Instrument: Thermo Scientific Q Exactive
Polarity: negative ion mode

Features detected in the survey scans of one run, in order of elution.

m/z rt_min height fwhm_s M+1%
246.005 6.49 3.3e4 5 -
186.038 6.50 2.8e5 20 -
136.862 6.50 1.7e5 55 -
226.802 6.50 1.4e5 59 -
124.007 6.50 7.2e4 7 -
105.039 6.50 7.2e4 11 -
152.986 6.50 6.1e4 5 -
84.028 6.51 1.3e5 188 -
228.799 6.51 4.5e4 38 -
246.981 6.52 1.6e5 45 -
141.071 6.52 1.5e5 4 -
201.113 6.52 7.1e4 8 -
176.817 6.52 5.6e4 46 -
189.013 6.53 1.8e5 14 -
137.905 6.53 7.3e4 13 -
181.014 6.53 5.8e4 10 -
130.931 6.53 5.6e4 36 -
179.919 6.53 5.5e4 27 -
183.898 6.53 5.4e4 10 -
249.841 6.53 4.4e4 10 -
227.794 6.53 4.1e4 11 -
247.843 6.56 1.6e5 8 -
245.845 6.56 1.4e5 16 -
171.066 6.56 8.9e4 193 -
128.940 6.56 5.2e4 27 -
231.060 6.56 3.6e4 14 -
144.028 6.56 3.4e4 24 -
134.895 6.56 3.1e4 22 -
104.001 6.56 3.1e4 22 -
238.877 6.57 1.1e5 27 -
236.879 6.57 1.1e5 30 -
227.937 6.57 5.4e4 4 -
202.072 6.57 5.3e4 6 -
179.035 6.57 3.4e4 12 -
310.935 6.57 3.3e4 19 -
154.942 6.57 3.3e4 23 -
84.022 6.58 3.3e4 160 -
141.070 6.59 3.3e5 3 -
184.025 6.59 5.4e4 6 -
105.019 6.59 4.4e4 12 -
140.036 6.60 1.1e5 6 -
96.046 6.60 6.9e4 5 -
123.946 6.65 1.2e5 26 -
173.082 6.65 9.4e4 46 -
288.120 6.66 3.5e4 9 -
187.098 6.67 1.9e5 15 11
187.109 6.68 3.9e4 7 -
168.028 6.69 7.5e4 15 -
147.049 6.70 7.2e4 14 -
143.035 6.70 5.0e4 165 -
86.025 6.71 1.1e5 11 -
301.166 6.71 3.4e4 42 -
132.966 6.72 1.3e5 11 -
228.049 6.72 3.0e4 14 -
134.866 6.73 2.6e5 8 -
348.087 6.73 8.1e4 6 -
161.046 6.74 3.4e5 47 -
398.120 6.74 6.3e4 13 -
227.794 6.74 5.5e4 16 -
124.899 6.74 4.5e4 40 -
189.077 6.75 5.4e4 61 -
275.114 6.75 3.5e4 44 -
205.072 6.77 1.2e5 46 -
201.077 6.77 8.7e4 107 -
99.028 6.77 3.4e4 11 -
308.072 6.78 1.4e5 13 -
216.830 6.78 8.5e4 31 -
237.084 6.78 5.5e4 10 -
181.135 6.78 4.2e4 133 -
308.081 6.78 3.4e4 16 -
329.062 6.78 3.1e4 15 -
125.945 6.79 9.2e4 11 -
157.051 6.79 9.2e4 190 -
187.061 6.79 8.5e4 53 -
101.061 6.80 8.9e4 544 -
125.855 6.80 8.0e4 9 -
83.049 6.80 4.9e4 19 -
219.087 6.81 6.6e4 41 -
307.080 6.82 3.2e5 14 -
123.859 6.82 1.1e5 9 -
272.089 6.82 5.1e4 13 -
83.001 6.82 4.7e4 15 -
304.061 6.82 4.3e4 16 -
278.073 6.82 3.1e4 20 -
212.835 6.83 3.0e5 31 -
214.833 6.83 3.0e5 30 -
169.850 6.84 1.1e5 127 -
167.852 6.84 7.7e4 126 -
148.991 6.84 3.8e4 5 -
182.922 6.84 3.6e4 6 -
150.921 6.85 1.5e5 58 -
123.947 6.85 1.2e5 17 -
171.848 6.85 3.6e4 30 -
225.796 6.87 1.9e5 32 -
256.092 6.87 9.3e4 19 -
186.088 6.87 3.2e4 13 -
123.858 6.88 1.2e5 9 -
125.854 6.88 9.8e4 11 -
152.919 6.88 6.5e4 33 -
187.109 6.88 5.3e4 12 -
299.202 6.88 3.5e4 67 -
206.942 6.88 3.2e4 107 -
273.053 6.89 1.4e5 7 -
83.001 6.89 5.4e4 57 -
88.988 6.89 4.2e4 29 -
182.922 6.90 4.2e4 30 -
355.056 6.90 3.1e4 7 -
207.081 6.91 7.4e4 6 -
217.072 6.92 4.6e4 18 -
141.071 6.94 3.4e5 4 5
132.966 6.94 4.5e4 7 -
248.973 6.94 3.5e4 91 -
122.976 6.94 3.3e4 14 -
152.002 6.96 6.7e4 15 -
141.071 6.99 3.5e5 3 -
119.976 6.99 7.4e4 20 -
141.071 7.02 3.6e5 6 -
140.963 7.05 3.6e5 5 -
164.042 7.05 3.8e4 92 -
320.092 7.06 2.2e5 11 -
347.103 7.07 2.9e5 12 13
144.067 7.07 1.2e5 8 -
170.046 7.07 4.2e4 10 -
296.052 7.08 8.8e4 17 -
140.964 7.09 3.3e5 4 -
404.105 7.11 4.8e4 21 -
341.109 7.12 2.0e5 20 14
180.059 7.13 5.1e4 17 -
141.034 7.13 3.4e4 26 -
104.021 7.14 1.9e5 105 -
483.133 7.15 4.4e4 20 -
140.963 7.17 3.5e5 10 -
193.035 7.17 2.3e5 14 6
162.960 7.17 3.1e4 38 -
240.081 7.18 3.8e4 20 -
99.009 7.19 1.5e5 10 -
129.020 7.20 2.5e5 57 7
156.998 7.20 7.1e4 126 -
166.015 7.21 3.5e5 29 8
140.964 7.21 3.5e5 4 -
212.093 7.21 1.1e5 7 -
122.025 7.22 1.6e5 34 -
116.979 7.22 7.3e4 10 -
140.964 7.23 3.2e5 4 -
134.866 7.23 2.4e5 31 -
117.061 7.23 4.9e4 8 -
179.038 7.26 1.6e5 4 -
784.150 7.26 3.6e4 7 -
125.855 7.27 6.8e4 19 -
270.943 7.27 5.0e4 39 -
83.049 7.28 4.9e4 14 -
140.963 7.31 3.4e5 5 -
171.139 7.31 1.1e5 385 -
123.947 7.37 9.7e4 8 -
125.946 7.37 7.5e4 13 -
206.058 7.37 4.0e4 11 -
133.064 7.38 6.8e4 12 -
140.963 7.39 3.5e5 10 -
123.858 7.39 1.0e5 8 -
83.001 7.39 4.9e4 22 -
413.124 7.40 5.0e4 12 -
297.244 7.41 5.1e4 178 -
182.010 7.41 4.7e4 11 -
141.070 7.43 3.4e5 4 -
123.946 7.43 9.9e4 8 -
146.102 7.44 5.3e4 10 -
132.965 7.46 1.9e5 8 -
228.049 7.46 9.4e4 11 -
288.120 7.46 9.1e4 8 -
94.030 7.46 6.7e4 44 -
145.989 7.46 5.8e4 9 -
168.028 7.47 2.6e5 12 -
99.028 7.47 7.5e4 12 -
159.030 7.47 3.4e4 71 -
332.034 7.47 3.3e4 14 -
141.071 7.48 3.3e5 3 -
250.031 7.48 1.5e5 13 -
290.024 7.48 3.4e4 14 -
231.023 7.49 6.8e4 8 -
186.104 7.50 1.7e5 206 -
497.093 7.50 3.1e4 10 -
129.039 7.51 4.1e4 11 -
145.990 7.53 4.7e4 4 -
133.063 7.54 2.3e5 10 -
353.149 7.55 3.2e4 21 -
281.249 7.56 4.0e4 125 -
133.033 7.57 3.7e4 11 -
321.087 7.58 1.5e5 24 11
432.043 7.58 7.4e4 21 -
307.076 7.58 5.5e4 18 -
635.142 7.58 4.6e4 12 -
657.124 7.58 4.2e4 12 -
304.115 7.58 3.5e4 13 -
140.963 7.59 3.4e5 8 4
272.089 7.59 1.7e5 16 -
305.905 7.59 8.7e4 9 -
306.247 7.59 5.8e4 12 -
309.076 7.59 5.0e4 15 -
403.556 7.59 3.7e4 12 -
679.106 7.61 5.2e4 12 -
613.160 7.61 4.1e4 11 -
235.992 7.61 3.0e4 11 -
279.035 7.62 7.7e4 8 -
344.032 7.62 4.4e4 13 -
456.005 7.62 3.6e4 15 -
236.988 7.63 1.3e5 8 -
79.957 7.63 1.3e5 40 -
304.061 7.63 9.0e4 16 -
288.066 7.63 3.5e4 14 -
72.993 7.63 1.4e5 19 -
122.025 7.63 9.7e4 29 -
71.014 7.64 2.7e5 17 -
350.040 7.64 1.9e5 21 -
159.011 7.64 6.2e4 12 -
217.992 7.64 4.1e4 11 -
125.950 7.64 3.2e4 19 -
95.952 7.65 1.0e5 22 -
372.022 7.65 5.4e4 20 -
224.068 7.65 3.3e4 14 -
305.907 7.66 6.9e4 5 -
243.010 7.67 7.1e4 199 -
307.074 7.67 5.8e4 15 -
413.170 7.67 3.3e4 18 -
410.062 7.68 8.4e4 25 38
111.947 7.68 4.1e4 18 -
141.070 7.69 3.4e5 7 5
100.004 7.70 7.4e4 47 -
132.965 7.71 7.8e4 2 -
410.564 7.71 4.8e4 9 -
133.033 7.72 6.7e4 17 -
306.246 7.72 3.7e4 9 -
88.040 7.74 1.6e5 31 -
236.015 7.74 4.4e4 17 -
83.050 7.74 3.2e4 13 -
247.971 7.75 4.7e4 19 -
140.963 7.76 3.4e5 11 5
125.855 7.77 6.5e4 15 -
105.961 7.78 4.5e4 119 -
123.946 7.79 8.3e4 9 -
217.108 7.81 4.3e4 15 -
267.066 7.82 3.2e4 6 -
140.964 7.83 3.3e5 7 -
216.830 7.84 6.4e4 48 -
140.963 7.87 3.2e5 4 -
141.071 7.88 3.3e5 8 -
140.964 7.92 2.9e5 5 -
132.966 7.92 1.1e5 10 -
123.858 7.92 7.3e4 8 -
160.062 7.94 1.9e5 16 -
125.946 7.94 6.3e4 12 -
141.071 7.95 3.2e5 4 5
123.858 8.00 7.8e4 8 -
132.965 8.00 7.2e4 7 -
125.854 8.00 6.1e4 9 -
394.135 8.00 3.8e4 8 -
140.963 8.03 3.1e5 6 -
157.872 8.03 1.4e5 52 -
83.001 8.03 4.9e4 8 -
157.871 8.06 7.9e4 45 -
132.966 8.06 4.4e4 30 -
123.989 8.06 3.2e4 98 -
123.947 8.07 5.7e4 5 -
133.064 8.07 3.9e4 5 -
217.108 8.07 3.4e4 3 -
83.050 8.07 3.1e4 4 -
140.963 8.08 3.1e5 4 -
141.071 8.09 3.3e5 4 -
162.960 8.10 4.0e4 34 -
140.962 8.11 8.5e4 5 -
228.932 8.11 3.4e4 38 -
225.796 8.13 1.2e5 43 -
159.869 8.13 6.1e4 43 -
217.108 8.13 3.9e4 4 -
204.971 8.14 1.3e5 44 -
302.534 8.14 6.9e4 10 -
83.049 8.15 5.6e4 25 -
141.071 8.16 3.5e5 13 -
123.946 8.16 8.8e4 11 -
125.945 8.16 6.7e4 25 -
140.963 8.18 3.5e5 2 -
123.858 8.18 9.0e4 12 -
132.965 8.18 4.9e4 14 -
606.074 8.19 1.7e5 9 19
242.176 8.19 8.0e4 166 -
219.563 8.19 4.5e4 7 -
382.551 8.23 3.3e5 7 26
215.838 8.23 2.7e5 144 -
175.036 8.23 4.6e4 5 -
141.000 8.23 4.2e4 9 -
178.815 8.23 4.1e4 45 -
270.943 8.24 5.7e4 37 -
227.794 8.24 3.4e4 50 -
303.145 8.24 3.1e4 160 -
217.836 8.25 1.2e5 142 -
233.103 8.25 6.5e4 119 -
125.946 8.25 5.9e4 16 -
133.064 8.25 3.6e4 16 -
223.798 8.26 2.4e5 43 -
221.801 8.26 2.2e5 48 -
125.854 8.26 6.9e4 19 -
83.001 8.26 5.7e4 19 -
310.935 8.27 3.3e4 37 -
173.956 8.28 2.9e5 55 -
413.124 8.28 8.2e4 5 -
243.027 8.28 3.2e4 10 -
206.058 8.29 7.4e4 6 -
176.817 8.29 3.6e4 44 -
403.556 8.30 1.1e5 7 37
304.115 8.30 9.6e4 7 -
245.103 8.30 5.9e4 175 -
277.129 8.31 8.5e4 120 -
245.845 8.31 6.7e4 46 -
289.129 8.31 4.0e4 120 -
226.801 8.32 1.1e5 53 -
136.862 8.32 6.7e4 51 -
247.843 8.32 5.9e4 45 -
156.998 8.32 5.7e4 2 -
176.984 8.32 3.5e4 141 -
328.984 8.33 5.5e4 56 -
228.799 8.33 3.7e4 53 -
180.924 8.35 1.7e5 33 -
125.855 8.35 5.8e4 16 -
156.999 8.35 5.7e4 2 -
83.001 8.35 4.9e4 16 -
83.049 8.35 4.9e4 8 -
134.866 8.36 2.3e5 57 -
123.858 8.36 8.3e4 15 -
335.065 8.36 5.5e4 8 -
291.145 8.36 4.8e4 143 -
138.860 8.36 4.5e4 37 -
140.964 8.37 2.8e5 5 -
106.041 8.38 9.9e4 92 -
182.920 8.38 3.2e4 32 -
136.863 8.39 2.2e5 45 -
322.941 8.39 3.3e4 10 -
200.945 8.40 2.5e5 7 -
224.804 8.40 2.5e5 51 -
105.955 8.40 1.0e5 57 -
282.948 8.40 9.3e4 9 -
216.909 8.40 7.6e4 4 -
118.942 8.40 7.4e4 6 -
260.873 8.40 5.8e4 5 -
182.922 8.40 5.3e4 22 -
156.999 8.40 5.1e4 5 -
238.891 8.40 4.2e4 5 -
276.931 8.40 3.7e4 8 -
98.956 8.41 2.9e5 7 -
103.957 8.41 2.3e5 58 -
178.963 8.41 1.5e5 7 -
97.960 8.41 5.3e4 7 -
98.964 8.41 4.9e4 7 -
194.928 8.41 4.8e4 5 -
92.025 8.41 4.7e4 69 -
238.877 8.44 5.0e4 58 -
159.887 8.44 3.4e4 37 -
236.879 8.45 5.6e4 53 -
123.947 8.46 7.8e4 11 -
613.140 8.46 4.9e4 7 -
247.119 8.46 3.1e4 160 -
110.985 8.47 2.9e5 10 -
189.052 8.47 3.4e4 8 -
78.959 8.48 2.4e5 15 -
140.963 8.49 3.6e5 11 -
149.945 8.49 3.3e5 58 -
179.038 8.49 2.0e5 94 -
270.003 8.49 1.3e5 53 -
123.858 8.49 7.9e4 11 -
151.026 8.50 5.6e4 49 -
125.946 8.50 3.8e4 3 -
235.974 8.50 3.1e4 52 -
271.999 8.53 4.8e4 54 -
154.062 8.54 2.9e5 73 -
217.108 8.54 4.6e4 30 -
141.070 8.55 3.3e5 4 -
428.059 8.55 3.4e4 10 -
383.052 8.59 1.8e5 7 -
766.108 8.59 4.7e4 6 -
393.542 8.59 4.2e4 7 -
220.996 8.61 5.7e4 45 -
175.025 8.61 5.7e4 10 -
440.132 8.61 3.5e4 6 -
383.548 8.61 3.0e4 7 -
140.963 8.62 3.2e5 10 -
628.056 8.62 5.3e4 7 -
218.006 8.63 1.7e5 49 -
302.534 8.63 9.5e4 7 -
219.563 8.63 6.9e4 6 -
236.971 8.63 4.9e4 51 -
171.006 8.64 2.3e5 9 -
123.946 8.64 6.0e4 15 -
125.945 8.64 4.6e4 15 -
174.016 8.64 4.5e4 9 -
141.071 8.67 3.1e5 7 -
219.007 8.69 3.1e4 56 -
217.072 8.71 6.7e4 9 -
217.108 8.71 4.1e4 27 -
744.105 8.72 5.6e4 8 35
540.054 8.73 1.9e5 8 16
684.084 8.73 4.9e4 7 -
123.947 8.73 3.9e4 7 -
